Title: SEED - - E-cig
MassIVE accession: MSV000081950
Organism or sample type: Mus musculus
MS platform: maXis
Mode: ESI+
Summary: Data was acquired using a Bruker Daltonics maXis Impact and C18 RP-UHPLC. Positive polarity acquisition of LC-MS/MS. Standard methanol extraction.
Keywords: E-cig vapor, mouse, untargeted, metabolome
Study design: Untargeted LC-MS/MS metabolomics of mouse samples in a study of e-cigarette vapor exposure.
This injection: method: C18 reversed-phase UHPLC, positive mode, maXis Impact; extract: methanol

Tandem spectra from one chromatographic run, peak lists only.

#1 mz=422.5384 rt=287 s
[131.0019,100.0], [147.0473,27.6], [149.0105,58.9], [167.0224,25.5], [393.9690,21.3]

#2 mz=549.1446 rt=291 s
[119.0482,13.7], [137.0605,8.0], [145.0286,9.9], [147.0427,100.0], [148.0498,5.9], [177.0550,34.7], [261.0283,6.4], [263.1039,6.0], [291.1025,9.6], [309.1066,5.9], [323.1275,14.3], [337.1048,12.8], [351.1237,9.2], [352.1312,13.1], [353.1028,6.1], [368.1200,6.2], [383.1511,34.2], [384.1513,6.0]

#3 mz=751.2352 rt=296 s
[133.0248,3.8], [137.0582,3.6], [147.0433,11.3], [177.0529,3.4], [351.1252,5.4], [383.1500,4.2], [384.1476,3.3], [569.1826,10.0], [587.1870,9.8], [751.2375,100.0]

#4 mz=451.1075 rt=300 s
[117.0330,10.0], [140.9855,8.7], [145.0279,44.0], [146.0311,5.8], [149.0596,8.7], [158.9958,13.2], [169.0496,5.7], [177.0064,13.1], [177.0544,100.0], [178.0569,12.8], [182.9974,5.4], [201.0064,8.3], [205.0375,5.4], [243.0168,7.6], [261.0267,9.6], [269.0335,8.4], [287.0449,14.6], [437.0766,9.1]

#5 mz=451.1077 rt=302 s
[109.0276,6.4], [117.0318,7.6], [140.9856,12.0], [145.0278,58.5], [146.0300,6.1], [149.0597,6.7], [158.9959,9.4], [177.0054,11.1], [177.0542,100.0], [178.0566,9.6], [219.0170,9.8], [243.0173,8.4], [251.0237,5.7], [261.0259,10.1], [269.0341,10.8], [287.0424,18.2], [419.0680,6.0], [437.0757,6.3]

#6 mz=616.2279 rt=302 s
[145.0280,21.6], [147.0452,20.5], [177.0546,100.0], [178.0564,10.7], [387.2141,13.4], [393.9651,18.7], [419.0654,12.5], [437.0756,19.2], [455.9842,16.4], [461.0779,16.6], [475.9974,14.9], [477.9910,39.5], [540.0045,40.8], [558.0187,19.7]

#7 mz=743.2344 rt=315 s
[147.0435,100.0], [148.0474,12.0], [221.0804,17.3], [315.0851,7.9], [329.0637,5.9], [341.0679,4.6], [462.0947,59.3], [463.1008,18.0], [505.1147,10.9], [597.1555,8.4], [598.1682,4.0]

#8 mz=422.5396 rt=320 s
[131.0009,100.0], [149.0118,86.1], [167.0230,40.1], [313.2095,36.2], [369.1672,37.6], [393.9697,30.3], [415.9727,35.9]

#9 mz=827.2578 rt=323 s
[119.0491,4.6], [147.0432,55.8], [148.0477,4.7], [221.0807,11.7], [323.0901,11.2], [351.0861,100.0], [352.0884,26.4], [571.1583,10.9], [572.1556,5.1]

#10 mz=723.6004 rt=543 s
[184.0718,2.1], [720.5950,0.7], [723.6020,100.0]

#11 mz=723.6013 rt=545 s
[184.0720,8.7], [720.5899,1.1], [723.6010,100.0]

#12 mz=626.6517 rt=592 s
[477.9877,4.2], [540.0014,4.6], [541.0088,12.2], [542.0104,5.3], [622.0285,8.4], [623.0313,100.0], [624.0342,67.9], [625.0342,11.6]

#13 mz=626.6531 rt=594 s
[190.9014,10.0], [477.0003,4.1], [541.0098,19.4], [542.0170,8.1], [559.0212,10.3], [622.0273,6.0], [623.0333,100.0], [624.0358,75.9], [625.0382,10.1]

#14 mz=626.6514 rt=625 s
[190.8985,12.2], [393.9616,4.4], [415.9775,4.0], [476.9974,5.4], [540.0128,4.5], [541.0112,12.8], [542.0110,6.2], [559.0187,10.0], [623.0322,100.0], [624.0353,70.4], [625.0340,6.8]

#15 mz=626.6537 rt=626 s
[190.9013,17.0], [478.9956,5.4], [541.0123,13.3], [542.0081,9.1], [622.0295,4.8], [623.0338,100.0], [624.0330,75.6], [625.0336,10.3]

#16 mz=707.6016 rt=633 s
[190.8999,7.0], [191.8994,3.0], [707.6068,100.0]

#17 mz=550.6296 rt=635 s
[158.9629,3.1], [550.6268,100.0]

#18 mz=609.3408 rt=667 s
[80.9478,2.5], [90.9765,2.6], [184.8887,2.7], [607.3197,4.4], [609.3378,100.0]
